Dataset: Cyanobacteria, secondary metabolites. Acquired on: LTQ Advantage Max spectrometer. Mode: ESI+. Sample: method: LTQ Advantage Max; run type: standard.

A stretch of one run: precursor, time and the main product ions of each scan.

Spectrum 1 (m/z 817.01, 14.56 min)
strong (>30%): 799.2657 798.2384 781.6018 752.4741 779.5945
medium (5-30%): 745.2235 778.8807 770.8168 671.6006 780.8414

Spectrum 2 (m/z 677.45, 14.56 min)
strong (>30%): 538.1046 537.1210 490.2782
medium (5-30%): 536.1370 337.3362 305.2336 491.3372 659.4463 306.2935
weak (<5%): 398.0713

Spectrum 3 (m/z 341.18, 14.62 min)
strong (>30%): 331.8447 323.0947 305.1559 227.1918
medium (5-30%): 171.0583 314.3307 229.0302 265.1395 297.1127 256.2889

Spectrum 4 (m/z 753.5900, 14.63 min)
strong (>30%): 672.4117 673.4703 671.3182
medium (5-30%): 674.5098

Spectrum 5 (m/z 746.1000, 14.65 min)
strong (>30%): 685.4299 727.0901 681.2057 709.4856 729.3263 649.0089 728.1453 681.9024
medium (5-30%): 436.0953 701.7158

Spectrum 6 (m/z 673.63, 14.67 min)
strong (>30%): 393.2441 369.1719
medium (5-30%): 327.2413 303.1911 394.3034 370.3032
weak (<5%): 304.2903 328.2296

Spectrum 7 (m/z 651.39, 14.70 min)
strong (>30%): 512.0875 536.1334
medium (5-30%): 313.2550 396.9768 305.2040 633.4219 337.2095

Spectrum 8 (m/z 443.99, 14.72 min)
strong (>30%): 426.1774 412.4599 408.3630 407.2858
medium (5-30%): 405.2744 425.4250 406.4096 411.8097 394.0039 372.3694

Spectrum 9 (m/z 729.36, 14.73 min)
strong (>30%): 649.1306 423.0838
medium (5-30%): 262.0138 586.0427 441.1077 567.9250 506.1622 524.3259 393.1464

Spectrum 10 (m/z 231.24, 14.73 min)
strong (>30%): 213.1082 175.1313
medium (5-30%): 185.2278 189.1255 203.0135 226.8022 132.8967 190.2398 160.9357 215.1715

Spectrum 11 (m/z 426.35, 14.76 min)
strong (>30%): 408.1635
medium (5-30%): 372.3185 178.1022 196.0634 366.1129 390.3224 380.1808 177.0693 168.2145

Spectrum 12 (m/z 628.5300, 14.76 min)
strong (>30%): 388.1857 396.3042 610.2979 487.2583 543.3757
medium (5-30%): 424.2179 611.4614 389.2346 488.3398 281.0721

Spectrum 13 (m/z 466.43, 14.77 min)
strong (>30%): 406.2665 448.2305
medium (5-30%): 436.2759 407.3393 449.2856 437.3110

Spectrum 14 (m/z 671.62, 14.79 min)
strong (>30%): 507.2993
medium (5-30%): 508.3933 401.2504 302.1830 545.2914 500.3252 410.3107 653.3191 528.3527 463.2151

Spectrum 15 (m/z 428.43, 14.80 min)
strong (>30%): 410.1386
medium (5-30%): 372.1879 178.1053 392.1224 368.1895 196.0793 419.4519 382.1156

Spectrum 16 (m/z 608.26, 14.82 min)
strong (>30%): 402.0929 403.1826 404.2054 379.2433
medium (5-30%): 589.4313 590.3179 380.2326 410.1539 361.1083 577.4355

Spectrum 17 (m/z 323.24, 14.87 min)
strong (>30%): 134.9881 153.0504 305.1521 117.0229
medium (5-30%): 251.0916 107.0361 115.0082 93.1290 171.0892
weak (<5%): 286.9243

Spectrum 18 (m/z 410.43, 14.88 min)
strong (>30%): 392.1278
medium (5-30%): 356.2288 374.1667 162.0399 180.2102 177.0434
weak (<5%): 198.1497

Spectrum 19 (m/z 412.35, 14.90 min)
strong (>30%): 384.0971 394.1158 200.1678 366.0779
medium (5-30%): 154.1688 268.1764 376.1831 182.1750 356.2423 374.2999

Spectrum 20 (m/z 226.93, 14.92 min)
strong (>30%): 158.8349 177.1208 209.0928 195.0139 149.1233
medium (5-30%): 95.0182 135.1374 97.0788 191.0622 167.1889

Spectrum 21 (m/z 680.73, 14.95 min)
strong (>30%): 649.2271 662.2618 663.5050 644.3931 453.2587 645.2681 424.2439 662.8748 377.2685 423.4069

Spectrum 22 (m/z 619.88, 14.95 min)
strong (>30%): 393.1364 576.4209 391.3122
medium (5-30%): 600.9794 394.2162 583.7017 601.7136 602.4423 449.3489 329.3041

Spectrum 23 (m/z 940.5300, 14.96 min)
strong (>30%): 823.3223 824.3264 922.4432 923.5312
medium (5-30%): 632.3193 650.3114 779.3562 841.4094 674.3557 842.4115

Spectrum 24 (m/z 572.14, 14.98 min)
strong (>30%): 354.2579 553.3005
medium (5-30%): 554.2107 536.6578 401.2043 536.0547 539.2072 426.2939 535.0641 513.2532

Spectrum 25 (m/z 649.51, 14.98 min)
strong (>30%): 369.1760 479.1140 303.2170
medium (5-30%): 370.2230 262.0490
weak (<5%): 631.2808 432.2922

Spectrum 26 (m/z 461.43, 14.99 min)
strong (>30%): 417.2293 443.2327 219.9384 332.2214
medium (5-30%): 260.9995 263.0947 418.2369 444.3058 333.3705 288.2775

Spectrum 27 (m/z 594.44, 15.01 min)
strong (>30%): 576.2727 354.2147 577.3142
medium (5-30%): 453.3121 355.2573 348.3362 235.1238 233.1005
weak (<5%): 463.2717 365.4014

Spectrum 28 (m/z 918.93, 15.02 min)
strong (>30%): 900.2423 901.4733 673.6567 886.2566 591.1226 824.9672 854.6116
medium (5-30%): 526.4958 631.4723 883.4082

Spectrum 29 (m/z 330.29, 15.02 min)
strong (>30%): 294.1617 177.1555 99.9772
medium (5-30%): 159.1689 118.0701 312.0368 275.7067 226.2654
weak (<5%): 135.1137 133.1095

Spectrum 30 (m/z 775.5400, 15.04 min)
strong (>30%): 715.5270 716.5082
medium (5-30%): 523.4337 757.5912
weak (<5%): 395.2151
